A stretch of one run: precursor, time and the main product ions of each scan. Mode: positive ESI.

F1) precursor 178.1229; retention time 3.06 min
85.0283 130
119.0518 272
128.9550 195
131.0653 117
132.0014 272
134.9865 177
136.9317 285
145.0816 134
149.0085 130
150.0119 177
154.9312 143
167.0227 147
174.9980 186
178.1213 999

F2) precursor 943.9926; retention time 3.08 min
107.0194 108
117.0432 147
241.9696 108
306.8937 153
420.9829 124
476.0309 124
566.9628 111
591.9000 124
615.3754 111
637.7945 111
737.6725 118
817.9276 166
941.4795 121
943.9864 999

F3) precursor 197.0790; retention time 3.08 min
109.1021 115
111.9852 109
113.0378 109
123.0452 161
124.0059 146
127.0239 125
128.9521 112
136.9329 203
143.0723 100
167.0533 167
170.9824 121
171.9612 125
190.9717 140
197.0800 999

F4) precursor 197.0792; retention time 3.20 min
83.0111 351
86.0218 146
109.1007 150
111.9979 197
117.0310 150
123.0431 316
125.0376 182
137.0529 150
162.0606 245
172.9796 170
174.9775 190
177.9610 158
185.9227 138
197.0820 999

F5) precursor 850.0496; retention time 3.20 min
234.9650 51
245.9367 70
288.0058 50
299.9263 120
319.9312 115
431.9435 51
543.9692 54
554.3736 50
622.8047 59
655.9493 50
675.9724 103
808.0031 999
809.0028 266
850.0563 128

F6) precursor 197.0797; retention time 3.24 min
115.0558 91
116.9313 106
122.9773 108
123.0427 163
138.9669 97
151.1109 97
157.0131 111
158.0070 117
166.0385 114
166.0610 108
176.0742 120
194.0402 97
195.0977 94
197.0798 999

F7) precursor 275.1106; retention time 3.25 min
129.0425 112
129.9783 92
134.0455 109
146.9590 138
157.0559 109
168.9947 103
178.0785 112
191.0306 98
201.0492 83
222.0367 98
229.0696 89
246.0280 92
257.9780 86
275.1134 999

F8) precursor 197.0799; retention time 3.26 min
83.0114 115
90.0645 185
97.0245 90
105.0365 141
117.0422 97
121.0699 88
123.0419 395
133.0470 108
133.9497 88
137.0042 88
152.0434 101
173.9915 88
176.0168 90
197.0768 999

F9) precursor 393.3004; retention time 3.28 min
209.0798 172
226.9586 97
240.0178 100
254.9857 105
256.1172 110
296.9500 118
303.0710 113
319.8738 121
326.0596 97
338.0752 127
345.9655 97
347.1638 97
349.0291 105
393.2991 999

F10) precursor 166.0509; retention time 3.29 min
84.9601 999
85.9588 99
102.9776 99
123.0234 114
125.9864 424
127.0357 146
131.0018 143
132.0462 266
136.9523 85
138.0577 348
143.9963 391
145.0430 123
149.0089 126
162.0089 105

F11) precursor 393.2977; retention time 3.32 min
149.0217 169
167.0341 176
167.9739 120
173.0519 130
236.9687 130
243.0984 127
264.0020 127
273.0215 134
287.9516 137
315.1040 137
332.0107 158
336.0456 141
350.9471 123
393.2967 999

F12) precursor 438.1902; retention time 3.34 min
104.1072 233
109.0623 141
157.0644 115
166.9146 106
184.0715 795
193.0213 106
223.8927 141
246.9828 144
292.9864 118
298.0625 103
339.2308 112
390.4087 121
411.9674 126
438.1869 999

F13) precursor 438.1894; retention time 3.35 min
104.1080 570
125.0032 101
151.0066 88
154.8634 103
184.0763 370
305.9925 101
326.0555 99
357.9349 128
358.9990 90
369.9842 101
372.8440 84
379.0546 108
392.9749 110
438.1852 999

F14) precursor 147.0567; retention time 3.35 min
99.9869 60
100.9303 35
111.0278 67
123.9473 100
123.9644 250
128.0731 51
129.0505 46
130.0933 49
133.9637 49
147.0572 999

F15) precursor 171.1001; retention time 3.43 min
84.9585 99
88.9561 171
119.0024 177
128.9289 128
129.0757 99
141.0280 107
144.0494 122
148.0174 105
148.1192 142
149.9396 116
153.0954 221
157.0338 163
168.0094 110
171.1001 999

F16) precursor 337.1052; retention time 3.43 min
83.0517 102
110.0684 93
150.0017 89
165.0086 118
181.0213 68
207.1401 91
236.1075 89
247.0893 102
293.0767 75
293.3670 95
304.9805 75
308.0371 86
325.8478 100
337.1062 999

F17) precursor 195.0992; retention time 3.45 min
89.0590 204
97.1158 103
100.9911 125
112.9566 119
113.0251 135
123.0390 116
133.0272 188
135.0441 363
150.0519 135
152.9546 132
154.9443 122
159.1144 116
171.9614 138
195.0999 999

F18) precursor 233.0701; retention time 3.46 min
115.0092 159
128.0510 195
129.0736 168
143.0363 155
146.9520 146
147.0350 336
168.0903 155
171.1015 186
181.0159 168
187.0692 296
205.0750 999
206.0828 181
210.8932 261
223.0832 703

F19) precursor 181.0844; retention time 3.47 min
97.0634 172
106.9393 172
112.0488 177
123.0436 399
131.9747 177
133.0284 212
134.9300 148
138.0529 153
141.9623 266
155.1017 266
159.0729 266
160.0547 138
170.0234 187
181.0858 999

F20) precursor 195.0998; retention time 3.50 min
99.0788 97
100.9887 171
112.9902 102
115.9522 90
133.0884 107
134.9729 109
135.0447 452
136.0499 86
138.0671 90
176.9348 90
177.0641 88
188.8959 93
189.9582 93
195.1010 999

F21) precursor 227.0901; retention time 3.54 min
81.0696 92
84.9623 195
113.9640 214
128.9461 102
131.9774 105
163.9438 153
179.1204 107
181.9548 109
182.9743 119
184.0668 107
186.9548 299
187.0261 92
204.9651 90
227.0874 999

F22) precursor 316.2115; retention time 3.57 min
102.0907 375
136.9290 230
144.8901 123
149.0594 160
162.9246 117
166.9799 117
171.0985 141
172.9908 129
205.0767 129
212.9533 129
226.9476 132
228.8591 126
290.8272 126
316.2108 999

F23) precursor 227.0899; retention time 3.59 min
97.9687 169
101.9502 141
109.0655 145
113.9650 286
118.9410 169
133.0380 161
135.0435 153
147.1154 133
152.9966 153
163.9428 326
164.9375 145
186.9610 375
207.0022 153
227.0891 999

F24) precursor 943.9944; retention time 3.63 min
84.0287 156
104.1064 176
303.8913 143
358.9611 192
364.7967 156
429.9545 156
434.3387 139
434.5215 180
623.9040 205
705.8917 143
774.3212 184
781.5479 156
932.8206 197
943.9885 999

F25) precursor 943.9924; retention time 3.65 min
250.8740 127
285.8770 148
370.8279 127
484.8215 144
539.9992 157
540.8810 140
545.0319 135
618.8475 135
668.2440 135
703.3500 182
736.4035 169
759.4457 127
940.9493 140
943.9842 999

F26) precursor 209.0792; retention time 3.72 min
84.9596 125
125.9872 154
130.0614 125
140.9952 104
148.0737 107
158.0587 111
159.0652 116
167.0204 89
167.0347 95
173.0998 179
188.9819 125
192.0675 145
196.9862 116
209.0795 999

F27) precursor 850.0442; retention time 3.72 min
167.9371 54
178.9554 62
322.0150 59
322.9282 61
452.9605 71
460.0245 51
463.9016 58
551.8223 65
573.4374 59
675.9730 73
702.3749 57
808.0004 999
809.0140 386
850.0567 115

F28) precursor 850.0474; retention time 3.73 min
227.9252 42
248.9174 59
297.9327 42
301.1430 47
363.9343 47
373.0732 57
411.9410 75
661.3104 54
675.9869 205
808.0033 999
808.9959 196
809.0434 108
810.0096 69
850.0472 206

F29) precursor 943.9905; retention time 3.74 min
258.9541 186
349.0815 136
375.9748 147
494.9800 143
502.7585 147
574.8080 147
614.9091 172
636.8016 183
729.8683 140
732.9210 136
748.9242 165
764.8784 136
811.7781 140
943.9900 999

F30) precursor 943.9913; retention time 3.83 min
271.1145 189
296.9492 144
302.8606 127
340.8977 130
412.9306 137
414.3706 137
617.9188 144
648.6674 134
693.5091 137
730.9017 130
742.7925 165
746.8412 130
747.9749 148
943.9869 999

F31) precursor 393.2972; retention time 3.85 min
149.0242 426
178.1062 199
186.0625 171
193.0858 199
223.0905 162
226.1181 171
237.1075 162
237.1898 208
256.9750 236
273.0158 245
348.9929 213
351.3939 190
360.0046 166
393.2978 999

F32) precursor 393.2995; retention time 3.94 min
104.0529 139
149.0265 174
181.0844 265
187.0933 132
213.0419 223
221.0800 132
222.9464 125
295.9310 125
309.7943 150
312.0060 167
316.0297 132
338.9811 153
345.9811 136
393.2997 999

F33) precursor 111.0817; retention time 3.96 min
77.9996 272
79.0205 145
79.0480 88
82.9948 111
84.0017 111
87.0056 999
88.0235 261
95.9664 83
96.0104 606
97.0101 212
97.9319 109
99.0137 404
100.0126 85
111.0805 960

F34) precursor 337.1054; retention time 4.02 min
194.0871 82
201.0649 166
205.0763 104
207.0983 99
211.0101 91
217.9685 125
220.9753 96
227.9309 123
234.9379 87
242.9853 91
261.1761 118
305.8806 79
335.1821 101
337.1088 999

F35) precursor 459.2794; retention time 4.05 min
89.0604 151
133.0861 935
140.9205 121
171.1598 151
177.1140 999
221.1387 158
226.8769 138
293.0433 151
307.0057 131
353.9441 168
358.2332 158
371.2149 172
437.9639 168
459.2779 844

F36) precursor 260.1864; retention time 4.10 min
85.0300 395
101.0618 58
118.0367 56
163.0798 61
169.0198 61
195.9583 65
196.9924 79
201.1195 69
219.0535 57
231.1076 67
232.0780 57
239.0479 69
249.0228 71
260.1848 999

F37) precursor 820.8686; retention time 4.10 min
86.0971 177
152.1416 177
174.0343 181
188.1460 149
232.1346 177
234.9150 173
256.1055 153
290.1509 149
424.8986 161
540.2457 169
615.9363 197
661.0220 165
815.4628 157
820.8684 999

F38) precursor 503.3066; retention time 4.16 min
87.0468 131
89.0615 412
90.0643 96
133.0870 999
177.1128 586
178.1160 66
249.3149 60
264.9963 75
265.1763 64
283.1801 58
397.2449 75
415.2605 93
459.2776 137
503.3056 604

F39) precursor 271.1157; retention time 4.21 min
83.0878 210
109.1083 250
114.1301 175
117.0286 175
131.0016 162
181.0751 263
181.1253 166
191.0256 215
193.9330 223
211.0519 166
214.0193 162
216.0278 188
238.1201 285
271.1194 999

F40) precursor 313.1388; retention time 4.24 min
131.0064 48
149.0567 141
161.0645 60
181.0672 51
186.0854 54
190.0157 54
233.0698 110
238.0977 138
261.0670 52
269.1094 50
271.2719 61
290.9656 59
291.1321 118
313.1393 999

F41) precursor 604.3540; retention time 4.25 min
89.0617 256
99.0422 82
133.0848 309
155.0701 172
173.0802 82
217.1157 87
282.9520 88
349.1934 95
404.7702 81
465.9082 78
581.0427 93
587.3267 999
588.3322 188
604.3488 645

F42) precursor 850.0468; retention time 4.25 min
182.9714 53
227.9274 56
236.9673 78
245.0372 66
245.9389 72
248.9247 52
250.9115 53
319.9329 59
353.9789 48
563.9677 126
807.8615 48
807.9993 999
809.0035 201
850.0509 127

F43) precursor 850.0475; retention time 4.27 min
104.1089 113
154.9988 55
166.0283 57
203.0507 57
227.9243 176
229.9133 55
264.0619 62
394.9364 65
433.7922 57
622.9540 56
808.0009 999
809.0067 235
809.0743 77
850.0510 193

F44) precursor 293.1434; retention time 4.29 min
115.0802 130
145.0245 127
165.9876 123
193.9944 226
234.0124 147
235.0425 140
237.1102 123
249.1166 212
251.0874 383
251.1480 130
271.1028 127
276.8899 127
283.0320 178
293.1466 999

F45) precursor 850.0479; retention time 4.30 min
153.0074 63
187.9438 66
234.9636 60
245.9366 132
246.9184 99
249.9036 70
299.9238 113
312.9947 63
360.3282 61
655.9641 65
675.9759 117
808.0005 999
809.0071 187
850.0579 196

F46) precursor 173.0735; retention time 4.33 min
83.0205 133
85.0876 94
92.9025 107
141.0018 94
145.0755 212
149.0184 92
150.0180 408
150.9711 102
154.0972 118
159.0548 107
162.0577 97
169.0515 99
171.0539 170
173.0736 999

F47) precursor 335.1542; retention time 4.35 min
133.0889 58
145.0165 69
146.9936 37
159.0621 53
160.0576 53
161.0608 66
163.0221 37
230.1137 71
233.0687 102
251.0858 60
277.1025 52
283.0871 59
313.1436 135
335.1528 999

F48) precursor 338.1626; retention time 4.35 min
123.0412 57
132.0814 63
134.0922 72
135.0106 54
144.0854 80
164.0782 69
175.0004 56
210.0560 66
210.9958 57
247.0845 95
256.9721 74
260.9039 63
336.1531 197
338.1648 999

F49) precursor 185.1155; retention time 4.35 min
84.9613 177
85.0312 136
96.9732 142
97.9699 107
112.0276 119
118.0678 139
128.0516 110
128.9415 110
130.0118 113
131.9753 116
161.0111 116
163.1142 392
169.0894 131
185.1148 999

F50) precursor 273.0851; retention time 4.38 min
123.0830 79
128.9492 77
157.0188 77
159.0036 87
173.0492 85
177.1237 77
179.1081 70
200.9251 73
205.0855 98
227.0480 105
231.9169 66
251.0618 77
261.9445 94
273.0833 999

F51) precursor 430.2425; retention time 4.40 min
89.0548 109
123.1131 152
130.1576 133
144.0661 115
151.0089 146
176.0950 127
216.0360 115
216.1242 633
285.0997 133
299.1398 115
307.0863 118
308.0175 112
396.9410 164
430.2430 999

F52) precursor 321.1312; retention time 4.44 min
95.0872 124
125.0280 137
134.8886 130
148.8984 144
156.9160 167
246.9871 120
248.0301 120
251.1122 170
255.1165 124
258.9432 170
260.0199 140
267.0566 157
290.1544 184
321.1291 999

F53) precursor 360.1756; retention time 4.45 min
90.0601 35
111.0855 29
126.0659 33
133.0881 46
143.0708 33
205.0903 35
209.9797 31
242.0214 39
261.1274 47
283.1732 34
289.0229 31
357.6827 54
358.6685 31
360.1762 999

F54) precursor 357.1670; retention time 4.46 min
121.1026 132
144.9961 126
174.0837 253
208.0976 132
210.0553 224
221.9225 144
251.0814 192
300.9753 141
304.1404 158
327.6862 190
335.1552 192
349.1773 141
349.2230 138
357.1713 999

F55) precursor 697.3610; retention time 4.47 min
133.0866 59
225.0796 34
246.9338 34
388.7379 33
437.8517 34
501.5655 34
505.8335 35
540.9032 36
575.6871 39
590.4466 37
617.0891 33
676.3865 50
679.1775 48
697.3583 999

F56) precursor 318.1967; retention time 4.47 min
80.0546 166
89.0610 999
90.0625 66
102.0712 346
124.0827 334
133.0856 676
146.0943 200
155.1032 218
177.1156 199
178.1186 117
199.1284 95
239.1555 64
241.0040 69
259.0739 75

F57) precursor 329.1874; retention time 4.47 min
80.0566 167
89.0623 999
104.9822 190
120.9149 194
144.0804 266
166.0905 627
177.1178 285
178.9987 190
190.1246 243
221.1344 251
236.0121 160
249.0631 167
285.9494 213
307.2197 190

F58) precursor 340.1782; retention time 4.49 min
101.0483 50
111.0452 102
149.1122 58
156.0758 49
162.1274 53
206.1377 50
219.0570 48
265.0872 57
292.0347 64
303.1000 63
315.0689 48
323.1169 60
338.1664 98
340.1804 999

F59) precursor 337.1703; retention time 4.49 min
89.0636 299
123.0232 118
133.0842 301
149.0111 98
166.0974 166
177.0077 98
207.0399 108
233.0649 132
247.0882 100
250.9933 122
251.0848 284
315.1571 162
335.1163 98
337.1694 999

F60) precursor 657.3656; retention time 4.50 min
133.0929 17
184.0754 20
278.8341 17
291.1958 19
390.9037 16
431.0287 18
465.0475 19
515.5696 17
525.5089 27
581.0466 20
637.3984 22
654.3149 16
654.4221 27
657.3647 999

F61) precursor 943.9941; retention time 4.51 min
182.9906 138
288.9631 153
367.0203 138
450.4047 138
482.7733 176
558.0258 130
705.4247 145
734.8121 134
755.0670 130
783.9775 134
797.1205 149
860.8345 134
902.2016 145
943.9896 999

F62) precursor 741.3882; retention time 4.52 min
89.0605 13
133.0852 6
155.0715 6
177.1136 6
720.4105 14
721.4153 15
722.4162 6
737.4273 13
738.4553 15
739.4288 9
741.3873 999

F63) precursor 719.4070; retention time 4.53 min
89.0607 596
99.0445 126
111.0438 110
125.0603 137
131.0764 196
133.0880 687
155.0711 394
177.1132 217
199.1015 135
221.1386 187
287.1509 156
306.1612 135
349.1839 125
719.4089 999

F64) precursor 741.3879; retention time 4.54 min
178.1155 7
720.4123 11
721.4085 14
737.4376 14
738.4355 16
741.3893 999

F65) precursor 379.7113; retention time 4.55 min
89.0601 999
133.0888 558
183.0799 558
195.0284 433
198.9823 425
230.1151 899
238.0981 749
252.1324 449
277.0840 724
313.1409 458
347.1582 549
357.1732 474
357.6619 932
360.2064 425

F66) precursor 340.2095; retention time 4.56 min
80.0548 152
87.0427 110
89.0607 999
102.0689 266
107.0691 55
111.0730 59
124.0815 158
131.0722 39
133.0878 793
155.0998 204
168.1077 51
177.1143 379
199.1349 47
221.1369 51

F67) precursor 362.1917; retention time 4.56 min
89.0613 87
133.0891 53
134.0891 32
144.0786 61
166.0943 55
188.1061 27
189.9806 20
207.0547 19
232.1263 25
240.0160 21
359.6872 90
360.1829 137
360.6805 37
362.1923 999

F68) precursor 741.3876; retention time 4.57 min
115.0386 69
197.0174 81
229.0786 64
255.9929 61
277.0961 61
308.0475 63
392.1937 64
394.0429 61
435.8286 64
443.0867 73
533.0301 78
539.3925 63
679.4092 71
741.3875 999

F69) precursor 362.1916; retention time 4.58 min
89.0600 55
97.0668 36
156.9586 34
166.0889 37
180.9514 33
184.0799 36
210.1239 40
245.0665 35
262.9756 38
287.0871 34
291.1075 49
319.0456 55
337.6654 44
362.1923 999

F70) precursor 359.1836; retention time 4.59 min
89.0623 155
133.0845 124
144.0757 79
166.0849 63
177.1111 148
204.9277 79
205.0892 68
219.0644 69
233.0701 178
249.1170 101
255.1391 65
303.1174 86
337.1623 120
359.1831 999

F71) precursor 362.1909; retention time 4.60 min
89.0602 196
151.0834 215
182.9253 201
198.9035 245
198.9716 186
207.0553 206
217.0463 269
220.0627 245
247.0934 235
269.0425 215
273.0555 220
310.1057 225
333.9128 186
362.1957 999

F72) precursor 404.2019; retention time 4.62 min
83.0493 18
89.0598 69
133.0860 36
208.1049 26
230.1161 37
347.1615 18
349.1791 16
375.1974 19
391.1899 27
393.2122 39
401.1930 16
401.6970 137
402.1928 68
404.2021 999

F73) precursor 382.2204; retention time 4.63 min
87.0456 299
89.0610 999
111.0446 140
122.0690 111
133.0880 445
166.0929 164
175.0996 156
177.1103 188
197.1111 139
217.1066 116
219.1209 244
239.1489 127
261.1298 155
305.1671 105

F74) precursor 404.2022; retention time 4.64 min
89.0615 84
216.0169 35
230.1168 67
274.1370 113
296.1510 34
305.1532 70
341.1154 47
349.1870 87
357.1150 35
393.2120 70
393.7121 79
401.6923 57
402.1915 42
404.2033 999

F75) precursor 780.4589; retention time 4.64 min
111.0445 184
265.1617 167
349.1881 160
393.2087 114
581.6135 116
668.4014 119
693.9785 337
694.0261 158
736.0346 301
763.4327 592
764.4248 269
765.4452 170
778.0906 175
780.4592 999

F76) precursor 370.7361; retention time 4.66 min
89.0617 730
102.0679 109
124.0812 141
129.0623 101
133.0862 999
144.0777 207
155.1020 186
166.0912 316
177.1149 281
188.1036 147
199.1266 158
221.1383 272
243.1515 113
362.2311 164

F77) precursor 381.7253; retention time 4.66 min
89.0610 992
133.0865 999
144.0790 413
146.0910 214
166.0925 404
188.1037 430
210.1200 350
221.1365 165
227.1036 165
233.0679 212
240.1130 226
254.1428 430
362.7339 250
373.2151 426

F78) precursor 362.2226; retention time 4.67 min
80.0548 126
89.0612 999
90.0644 92
102.0680 168
124.0820 342
133.0872 971
134.0904 92
146.0960 78
155.1003 275
168.1074 98
177.1139 383
195.1226 62
199.1299 75
221.1379 121

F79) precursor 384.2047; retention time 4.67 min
78.0387 59
81.0576 49
89.0599 134
166.0915 98
167.0896 54
228.0908 57
234.0966 54
326.1815 51
337.1104 58
356.9696 55
381.1911 88
381.7050 160
382.1969 136
384.2040 999

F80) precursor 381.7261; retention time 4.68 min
89.0586 602
133.0874 999
145.0177 365
196.0894 327
207.0523 423
227.1047 320
232.1320 346
254.1514 358
271.1357 384
277.0948 410
312.9449 352
347.2014 589
351.1889 333
373.7207 378

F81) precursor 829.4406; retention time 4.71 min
89.0623 35
107.0769 17
133.0692 15
133.0886 56
155.0665 18
184.9452 15
308.0710 16
598.2197 17
777.2926 16
808.4591 27
809.4647 21
825.4711 23
826.4998 29
829.4395 999

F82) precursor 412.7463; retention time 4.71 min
89.0606 999
99.0440 160
133.0884 205
151.1116 129
155.0738 174
175.0997 181
177.1165 214
182.0513 190
230.1152 212
263.1484 376
285.1698 136
378.8823 122
391.1915 221
404.2284 261

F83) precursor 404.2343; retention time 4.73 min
89.0616 999
90.0635 154
133.0888 724
144.0774 329
166.0902 555
177.1123 313
188.1045 694
210.1189 486
221.1331 188
261.1378 136
276.1556 135
277.0960 124
331.1732 121
395.2324 318

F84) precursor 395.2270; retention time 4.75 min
89.0602 999
90.0649 236
124.0820 196
131.0744 216
133.0865 913
144.0766 193
166.0899 332
175.0986 169
177.1129 644
188.1055 481
210.1146 262
243.9998 169
256.0276 163
393.2997 714

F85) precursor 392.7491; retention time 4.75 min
87.0456 243
89.0617 999
133.0851 404
135.1160 172
155.0993 273
158.1037 195
163.0183 198
163.1228 168
166.0907 322
177.0614 210
177.1126 643
182.9452 176
199.1230 288
221.1397 561

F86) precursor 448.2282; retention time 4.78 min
89.0590 37
133.0869 98
186.0876 26
230.1155 40
296.1578 31
347.1660 42
393.2181 29
437.2379 63
437.7462 42
445.2186 58
445.7209 178
446.2234 60
446.7223 30
448.2290 999

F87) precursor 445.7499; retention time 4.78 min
89.0615 735
133.0850 748
188.1141 165
208.1007 215
274.1409 241
296.1584 477
423.2062 172
426.2427 380
434.7688 193
435.2124 165
437.2365 999
437.7343 419
443.1374 421
444.1392 198

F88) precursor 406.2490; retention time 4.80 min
80.0554 150
87.0463 150
89.0607 868
102.0681 187
124.0804 167
131.0706 59
133.0863 999
134.0883 76
146.0948 152
155.1003 276
164.1041 76
177.1136 418
199.1268 87
221.1426 60

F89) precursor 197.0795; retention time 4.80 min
80.9437 82
109.0989 78
136.9301 97
137.0987 113
139.0357 87
146.0164 78
147.0468 80
154.9672 90
165.0199 80
168.9507 104
173.9874 82
179.1062 78
195.1422 94
197.0798 999

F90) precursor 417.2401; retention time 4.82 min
89.0608 999
114.0640 108
124.0804 115
133.0859 608
144.0783 263
166.0890 278
177.1151 263
178.1152 259
188.1020 196
189.0460 101
221.1401 359
232.1315 199
278.0812 182
296.6753 122

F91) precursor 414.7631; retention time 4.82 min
80.0562 169
89.0611 923
124.0794 201
133.0860 999
144.0781 530
155.0994 495
177.1135 297
188.1058 134
195.0227 169
207.0610 140
280.0831 146
305.1052 137
406.2600 250
406.7447 137

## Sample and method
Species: Mus musculus
Mass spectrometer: maXis 4G
Dose: undiluted
Material: portal vein blood plasma
Extract: methanol
Setting: specific-pathogen-free
Dataset: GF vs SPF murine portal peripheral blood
